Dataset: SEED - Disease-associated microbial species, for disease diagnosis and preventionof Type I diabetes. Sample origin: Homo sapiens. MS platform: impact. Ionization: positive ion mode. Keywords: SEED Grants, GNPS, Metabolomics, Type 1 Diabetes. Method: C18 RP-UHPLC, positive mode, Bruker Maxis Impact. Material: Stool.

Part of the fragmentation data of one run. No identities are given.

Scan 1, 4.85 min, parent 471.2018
<pre>
107.051	49
125.099	51
180.107	63
209.054	38
227.064	212
227.134	66
233.084	215
241.079	41
245.075	701
245.143	53
246.078	76
259.093	65
261.116	739
262.119	135
263.086	916
264.090	105
281.098	49
283.092	99
301.103	786
302.105	137
319.114	310
320.118	42
357.146	36
415.174	44
468.243	42
469.290	49
469.334	39
471.201	1000
</pre>

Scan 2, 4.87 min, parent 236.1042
<pre>
79.056	80
95.051	95
97.103	88
105.036	1000
131.004	79
149.014	91
153.025	157
163.078	169
165.026	65
167.029	61
171.036	379
175.031	72
178.126	251
183.037	158
189.047	673
191.042	70
193.044	106
197.051	88
199.068	62
201.049	213
207.057	159
209.054	292
215.065	99
217.080	96
219.061	62
227.064	948
228.066	67
231.059	62
</pre>

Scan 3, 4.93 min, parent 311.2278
<pre>
81.071	134
95.089	136
105.035	240
105.072	88
107.088	88
109.068	90
109.104	85
119.087	97
123.084	137
125.097	77
131.087	81
140.110	366
145.104	87
149.063	509
149.102	112
151.115	96
158.120	256
217.079	110
235.090	423
263.218	408
263.253	85
265.236	98
281.225	76
291.250	472
296.260	75
309.173	86
309.213	244
309.260	1000
</pre>

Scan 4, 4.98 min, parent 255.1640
<pre>
91.056	65
95.051	81
105.035	1000
106.038	73
109.068	44
109.102	78
111.046	52
119.051	110
121.103	47
125.096	54
133.103	65
135.119	63
137.099	67
139.078	56
149.135	73
151.075	42
151.148	45
153.132	39
163.079	326
164.077	47
167.145	61
177.095	47
189.043	45
195.142	75
197.016	40
207.191	126
215.027	47
234.955	71
</pre>

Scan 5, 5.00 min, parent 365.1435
<pre>
105.036	187
109.101	93
121.067	117
121.101	78
137.097	72
147.084	85
149.100	86
152.997	106
161.137	76
179.006	96
180.992	162
189.129	79
197.017	292
207.078	83
215.028	324
223.136	77
229.071	80
235.111	74
245.070	97
247.089	107
251.088	75
321.255	103
346.280	230
347.280	105
362.272	81
363.220	333
363.275	91
365.144	1000
</pre>

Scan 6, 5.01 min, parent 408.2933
<pre>
105.034	35
107.087	27
111.082	24
114.068	1000
115.070	54
125.097	45
133.104	26
149.063	26
165.131	39
179.147	39
215.025	30
224.178	40
245.073	25
247.089	29
250.161	28
251.130	37
277.223	100
295.232	386
296.236	101
333.215	26
372.261	38
387.212	32
390.271	32
392.299	67
405.229	48
405.315	29
406.243	52
406.304	111
</pre>

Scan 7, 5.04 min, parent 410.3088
<pre>
81.070	20
114.068	1000
115.069	45
135.119	25
238.197	63
250.157	21
263.087	113
268.172	21
277.221	27
279.237	22
281.095	46
295.233	65
309.093	43
372.265	28
390.275	25
392.299	102
393.302	30
407.248	29
408.251	37
408.308	38
410.309	367
</pre>

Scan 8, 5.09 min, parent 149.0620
<pre>
77.039	232
95.051	396
105.011	38
105.037	1000
106.041	81
149.062	230
</pre>

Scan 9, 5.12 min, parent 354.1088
<pre>
81.069	166
91.056	171
93.070	132
105.035	159
105.070	187
107.051	218
107.087	239
119.088	197
121.030	129
121.103	117
131.086	166
133.102	178
135.046	148
149.062	129
159.121	236
163.111	110
179.004	116
195.112	120
197.017	154
207.192	125
215.024	269
247.088	114
267.098	254
335.193	127
335.272	119
351.221	182
352.223	371
354.109	1000
</pre>

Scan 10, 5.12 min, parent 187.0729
<pre>
81.072	54
91.057	60
105.044	100
105.071	82
107.050	1000
115.009	143
132.994	70
133.020	79
151.011	133
157.078	53
159.033	66
169.018	161
171.036	78
174.983	57
181.021	67
185.048	55
</pre>

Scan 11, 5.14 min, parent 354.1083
<pre>
93.071	144
95.085	122
105.034	220
105.071	226
107.086	265
121.032	218
121.103	228
131.086	240
133.103	294
135.045	134
135.118	194
145.104	240
147.119	138
149.100	159
157.104	153
159.120	281
179.006	134
187.151	129
197.015	118
215.028	358
229.078	125
247.088	134
269.112	151
335.198	167
349.225	144
351.217	131
352.221	311
354.109	1000
</pre>

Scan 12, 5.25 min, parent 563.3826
<pre>
107.085	5
125.099	6
157.103	5
180.104	12
189.118	15
213.114	10
227.131	18
233.080	9
251.128	7
261.113	24
323.188	19
337.109	11
338.109	5
351.185	7
353.105	24
354.108	7
373.191	10
383.208	5
415.235	5
447.279	6
505.321	8
560.337	12
561.349	67
563.383	1000
</pre>

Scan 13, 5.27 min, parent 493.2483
<pre>
109.066	11
121.102	11
125.098	12
145.101	20
159.119	12
163.078	18
180.102	27
183.102	14
193.123	13
227.132	14
233.081	32
247.139	11
249.112	31
249.153	14
251.131	14
261.112	23
263.086	13
267.124	12
269.138	33
303.175	11
305.141	20
431.248	11
465.248	12
473.293	12
490.353	51
491.301	132
491.353	39
493.248	1000
</pre>

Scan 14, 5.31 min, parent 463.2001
<pre>
125.097	10
133.102	7
135.119	12
149.062	8
159.119	10
180.103	34
233.080	42
234.083	9
243.085	11
251.129	10
255.163	7
261.113	36
271.119	8
347.114	197
348.116	36
349.118	8
349.152	10
365.145	7
367.161	12
444.320	11
446.332	10
460.244	8
460.276	8
460.318	10
461.218	22
461.262	56
461.289	46
463.200	1000
</pre>

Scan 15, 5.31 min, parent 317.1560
<pre>
81.071	21
95.087	38
105.035	390
106.038	26
107.085	22
120.080	38
121.091	24
123.079	25
124.076	41
135.119	23
138.092	34
149.061	1000
150.064	82
177.000	39
178.053	35
180.104	589
181.105	48
196.067	34
204.037	38
206.050	78
214.078	23
222.047	89
224.062	118
228.148	21
240.056	143
242.072	162
246.160	21
258.068	93
</pre>

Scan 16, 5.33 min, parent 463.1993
<pre>
83.086	8
95.086	7
107.085	6
135.118	11
180.104	60
227.133	8
233.080	40
243.088	43
245.140	8
255.161	11
261.112	27
271.122	10
341.165	10
347.114	205
348.119	40
349.120	9
349.151	12
365.146	11
367.160	19
371.215	6
443.271	7
446.329	11
460.335	13
461.184	9
461.220	14
461.258	44
461.292	43
463.200	1000
</pre>

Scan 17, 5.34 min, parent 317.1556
<pre>
83.086	37
93.072	27
105.034	433
106.037	38
120.081	51
121.089	62
124.077	66
126.092	26
134.097	29
138.093	90
149.061	1000
150.064	107
176.998	33
178.056	26
180.103	993
181.107	107
196.067	51
204.034	48
206.051	106
214.077	26
222.046	111
224.063	226
225.067	29
240.057	189
241.059	29
242.072	360
254.075	28
258.069	99
</pre>

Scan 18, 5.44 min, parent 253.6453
<pre>
79.054	40
81.070	34
91.054	39
95.086	36
105.034	143
105.069	37
107.087	45
109.075	55
119.086	31
131.087	33
133.100	47
135.117	43
139.124	32
145.102	60
147.116	32
152.108	41
152.132	118
153.056	44
159.120	31
163.075	59
165.139	86
166.126	52
175.029	30
196.094	30
202.131	37
209.118	62
224.126	63
251.250	1000
</pre>

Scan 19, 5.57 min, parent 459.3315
<pre>
119.085	9
123.118	10
125.095	10
133.100	8
143.086	9
145.101	9
147.117	9
149.098	8
149.131	10
151.076	10
153.091	10
187.148	8
227.128	18
233.080	17
261.110	30
263.082	10
357.286	8
406.291	8
415.285	11
416.284	11
424.305	17
425.312	9
441.333	8
456.231	9
457.213	11
457.267	23
457.319	121
459.333	1000
</pre>

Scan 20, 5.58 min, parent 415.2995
<pre>
95.086	27
107.087	37
109.102	35
121.102	21
135.117	40
145.101	21
147.117	41
161.132	30
211.147	22
215.183	22
261.187	23
357.280	109
381.318	25
413.269	1000
415.305	736
</pre>

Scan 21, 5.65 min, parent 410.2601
<pre>
107.085	63
121.101	58
133.102	65
145.101	312
147.117	108
149.133	157
159.117	86
161.133	77
187.148	57
199.149	128
201.164	101
213.164	95
215.180	195
227.181	71
245.154	97
309.259	1000
310.262	203
319.243	87
327.269	59
337.254	271
338.258	59
355.265	875
356.268	199
373.276	209
392.250	182
392.752	131
401.254	228
401.756	127
</pre>

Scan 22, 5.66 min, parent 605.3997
<pre>
309.259	291
310.262	72
337.255	105
355.264	411
356.269	119
365.137	49
373.276	190
374.279	48
392.250	506
392.752	315
393.253	94
400.247	100
400.750	51
401.255	1000
401.757	593
402.257	174
409.253	238
409.754	105
410.260	625
410.762	356
411.262	104
418.259	117
418.759	66
429.235	61
447.244	214
448.247	62
465.255	65
605.399	266
</pre>

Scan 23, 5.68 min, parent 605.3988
<pre>
261.110	204
309.258	208
325.253	234
355.264	279
365.137	572
366.140	130
371.262	135
392.251	118
400.247	402
400.747	241
401.252	323
401.755	127
409.253	1000
409.754	462
410.257	265
410.759	132
417.249	172
418.256	489
418.760	322
426.256	930
426.756	610
427.218	122
427.259	210
445.227	682
446.233	136
463.239	129
603.370	247
605.392	328
</pre>

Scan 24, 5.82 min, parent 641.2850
<pre>
189.112	73
227.058	62
227.127	704
228.131	119
245.068	172
263.080	342
301.098	101
324.144	117
335.219	75
337.103	272
337.235	166
338.106	64
341.197	77
353.196	57
371.216	60
381.134	167
382.135	69
415.166	119
453.178	809
454.184	182
457.172	67
471.191	350
472.200	122
638.362	109
638.396	116
639.339	182
639.432	120
641.285	1000
</pre>

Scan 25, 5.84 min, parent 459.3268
<pre>
83.086	20
93.069	24
95.086	18
107.085	28
121.103	21
123.115	18
131.085	19
135.080	17
135.116	21
145.100	24
167.054	18
227.127	19
233.077	25
261.109	32
298.274	24
306.282	18
369.195	18
371.209	20
391.150	32
396.313	21
408.314	39
409.157	25
426.321	44
444.338	21
456.270	21
456.307	27
457.314	522
459.329	1000
</pre>

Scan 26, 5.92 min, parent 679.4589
<pre>
211.204	11
335.218	21
337.104	96
337.234	11
338.107	20
357.279	52
358.278	13
363.119	21
363.212	10
364.126	8
365.134	174
365.191	25
365.228	31
366.138	42
366.195	7
366.235	7
367.206	36
368.210	7
369.194	6
381.128	7
415.281	94
416.285	20
433.289	18
676.374	10
676.422	12
677.357	17
677.444	78
679.459	1000
</pre>

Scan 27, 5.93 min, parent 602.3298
<pre>
105.032	90
122.059	92
140.070	101
149.059	599
152.069	142
170.079	84
188.091	318
206.101	84
211.096	73
220.036	83
227.130	71
261.109	114
288.289	122
289.175	87
291.192	187
294.074	102
299.257	1000
300.259	167
337.104	343
357.278	214
358.279	84
365.137	173
500.276	128
518.288	365
519.293	143
566.309	78
599.333	105
600.362	90
</pre>

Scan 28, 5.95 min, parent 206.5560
<pre>
77.038	188
95.048	238
105.034	1000
105.070	62
106.047	69
160.989	294
179.000	394
180.003	68
197.012	842
</pre>

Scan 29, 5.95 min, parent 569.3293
<pre>
105.033	542
107.087	175
147.116	169
149.058	850
300.120	292
307.126	188
314.134	262
328.149	268
334.097	383
337.103	205
354.168	228
355.174	1000
355.674	537
357.278	969
358.282	337
363.170	881
363.672	280
364.178	363
364.681	207
372.176	587
372.680	383
373.184	207
413.231	193
431.244	395
432.247	190
449.254	478
467.265	261
487.351	194
</pre>

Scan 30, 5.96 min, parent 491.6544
<pre>
105.033	432
106.036	35
149.059	657
150.062	67
160.990	24
179.001	51
197.011	81
215.021	110
267.052	74
273.077	27
285.063	91
334.095	1000
335.098	139
336.092	22
345.063	36
371.079	142
372.082	30
389.089	98
390.093	20
475.105	348
476.108	96
477.109	21
</pre>

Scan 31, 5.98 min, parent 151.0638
<pre>
77.038	275
78.042	21
95.048	329
96.051	29
105.034	1000
106.037	133
149.059	153
</pre>

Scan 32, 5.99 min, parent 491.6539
<pre>
105.033	416
106.036	33
149.059	645
150.062	67
160.990	23
179.001	43
197.011	77
215.021	107
267.052	73
273.076	24
285.063	90
334.095	1000
335.098	137
336.091	21
345.063	34
371.079	138
372.082	27
389.089	99
390.091	20
475.104	331
476.107	93
477.109	22
</pre>

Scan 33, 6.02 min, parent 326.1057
<pre>
77.038	25
95.048	45
105.032	943
106.037	62
149.058	1000
150.062	63
163.023	28
181.034	58
199.044	133
200.045	26
201.042	27
207.047	52
225.060	107
226.063	20
269.084	23
303.068	75
304.074	21
</pre>

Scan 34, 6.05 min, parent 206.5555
<pre>
77.037	134
93.069	25
95.047	211
105.033	1000
105.070	23
106.036	72
109.103	25
117.000	29
150.983	39
160.990	225
165.993	47
179.000	478
180.003	27
184.003	35
189.041	21
197.011	734
198.015	74
199.040	21
202.012	24
</pre>

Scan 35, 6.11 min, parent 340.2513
<pre>
91.053	55
93.068	75
105.032	642
106.036	58
107.084	98
149.056	160
163.073	685
179.003	70
197.007	96
215.024	120
215.062	63
215.109	65
225.124	65
227.056	81
229.110	105
233.072	95
245.067	168
247.120	297
263.078	80
265.132	395
283.140	67
301.096	70
337.102	133
338.106	1000
338.168	129
338.237	139
338.283	72
340.253	135
</pre>

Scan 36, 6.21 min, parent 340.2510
<pre>
81.068	112
93.069	80
95.084	231
105.004	76
105.032	1000
107.085	162
109.099	185
121.027	153
121.100	74
123.115	91
133.099	84
139.073	73
147.117	78
151.108	100
163.073	642
179.001	119
197.014	159
215.021	249
229.070	104
233.071	83
247.080	113
267.051	134
285.061	163
337.201	196
338.107	894
338.205	116
338.237	234
340.251	975
</pre>

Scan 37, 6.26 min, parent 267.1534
<pre>
105.033	85
107.084	50
109.101	101
119.084	63
121.099	45
131.080	73
133.099	63
135.115	54
158.185	66
160.989	91
192.148	103
197.011	143
215.020	131
219.081	59
219.112	61
221.070	63
249.144	281
265.140	252
265.262	167
267.154	1000
</pre>

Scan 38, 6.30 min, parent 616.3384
<pre>
122.058	96
126.020	36
134.059	37
140.069	89
152.069	142
170.080	69
188.089	340
189.094	50
206.099	83
220.033	82
294.072	94
313.270	1000
314.274	224
337.103	76
351.116	89
475.992	38
477.983	62
514.287	140
515.290	41
532.299	373
533.303	129
539.998	121
558.009	49
562.307	50
580.324	52
613.336	50
614.340	40
616.340	56
</pre>

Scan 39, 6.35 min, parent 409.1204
<pre>
81.069	79
95.084	91
105.032	79
119.082	93
121.099	101
135.115	63
145.097	120
149.092	64
159.113	63
161.131	67
191.057	67
209.064	78
245.067	78
269.179	63
285.063	67
285.104	72
311.181	78
329.197	79
347.211	71
365.154	92
367.184	83
387.150	169
405.159	342
407.144	102
407.236	261
407.319	128
407.349	147
409.121	1000
</pre>

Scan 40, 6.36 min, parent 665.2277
<pre>
335.120	25
337.100	777
337.229	21
338.104	166
339.105	22
351.116	1000
352.118	226
353.122	31
371.208	26
663.421	201
</pre>

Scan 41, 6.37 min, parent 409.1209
<pre>
105.068	38
108.042	58
109.099	42
125.092	79
133.100	46
134.092	40
147.115	81
149.057	51
185.039	43
185.129	66
193.118	46
197.013	51
245.067	54
263.077	43
285.057	40
329.194	40
369.138	41
387.144	146
388.158	45
405.157	196
406.166	44
406.255	47
407.142	69
407.236	198
407.277	82
407.320	63
407.363	71
409.120	1000
</pre>

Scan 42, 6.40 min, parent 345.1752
<pre>
93.069	18
95.050	20
95.087	18
105.032	328
106.035	39
119.051	21
121.096	22
145.097	21
149.056	28
158.978	23
163.046	22
163.073	272
164.073	25
176.992	20
178.999	17
191.058	22
215.042	107
233.051	128
282.275	55
289.114	499
290.115	44
311.188	19
313.050	16
343.149	23
343.220	748
345.176	1000
</pre>

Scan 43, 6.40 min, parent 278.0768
<pre>
77.038	70
95.047	111
100.990	95
105.032	959
106.036	53
113.057	86
118.999	61
133.099	57
137.009	73
145.012	70
149.012	49
149.058	275
160.989	143
163.025	328
164.030	49
178.999	217
181.034	237
197.009	444
198.014	58
215.020	1000
216.024	69
217.072	49
224.123	111
231.050	70
233.029	83
234.954	60
259.042	50
273.133	52
</pre>

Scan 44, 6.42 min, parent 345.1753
<pre>
79.052	21
81.069	25
98.971	23
105.031	363
106.035	22
107.084	26
135.079	35
135.114	30
145.100	19
149.059	22
163.073	390
164.076	25
215.042	87
228.977	28
229.072	21
233.050	198
267.052	26
282.270	42
289.113	606
290.116	28
326.307	20
341.098	21
343.220	869
345.175	1000
</pre>

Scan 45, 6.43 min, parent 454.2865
<pre>
71.084	32
81.070	39
83.085	36
95.083	76
98.982	169
107.083	37
109.099	55
119.083	41
121.098	29
125.095	31
135.114	48
155.008	299
161.128	32
173.018	38
216.062	30
282.276	222
283.273	44
313.270	1000
314.273	244
315.277	31
405.158	56
406.159	51
423.171	31
451.226	83
451.264	64
452.227	51
452.275	39
454.289	31
</pre>

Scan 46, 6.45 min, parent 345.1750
<pre>
93.069	20
105.032	305
106.034	25
147.116	17
158.981	15
163.074	152
179.000	13
215.014	14
215.041	101
233.050	115
235.032	13
282.273	22
284.290	21
289.114	463
290.114	40
343.218	597
345.175	1000
</pre>

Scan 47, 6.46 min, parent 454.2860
<pre>
95.084	31
98.982	46
105.068	22
109.099	31
123.114	24
133.100	33
135.115	23
145.098	33
149.132	21
155.007	193
173.017	37
173.131	22
216.059	26
233.072	24
239.234	34
282.275	183
283.280	50
313.268	1000
314.272	243
315.277	25
369.187	22
406.166	21
451.228	46
451.256	51
451.297	48
452.283	35
452.342	21
454.284	28
</pre>

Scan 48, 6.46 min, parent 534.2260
<pre>
105.031	86
107.084	25
113.057	39
119.082	26
125.094	39
135.115	29
149.057	1000
150.059	106
163.071	37
193.083	58
227.126	40
233.075	91
261.106	219
262.109	31
267.151	39
305.157	31
333.201	25
343.204	30
347.107	52
417.144	36
467.198	36
514.332	24
514.381	31
517.313	27
531.297	99
531.355	251
532.292	43
532.355	121
</pre>

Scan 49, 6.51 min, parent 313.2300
<pre>
95.084	26
105.031	410
149.057	1000
150.059	62
197.009	28
215.020	51
311.186	32
313.229	141
</pre>

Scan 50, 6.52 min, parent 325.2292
<pre>
95.086	40
98.982	524
105.031	544
106.034	76
107.085	71
109.097	56
110.981	325
121.097	45
125.057	64
136.997	121
138.977	800
149.057	43
156.987	1000
160.988	96
161.131	71
163.071	103
167.080	41
178.998	171
195.078	59
197.010	260
213.050	196
215.019	349
216.027	41
223.071	76
231.089	43
261.137	42
310.309	43
323.176	88
</pre>

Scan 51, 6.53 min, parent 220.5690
<pre>
77.038	64
95.047	112
105.032	828
106.035	40
116.999	68
150.981	26
160.988	214
165.990	22
178.998	362
180.002	38
184.003	23
197.009	689
198.012	31
215.019	1000
216.022	64
217.024	39
219.011	31
</pre>
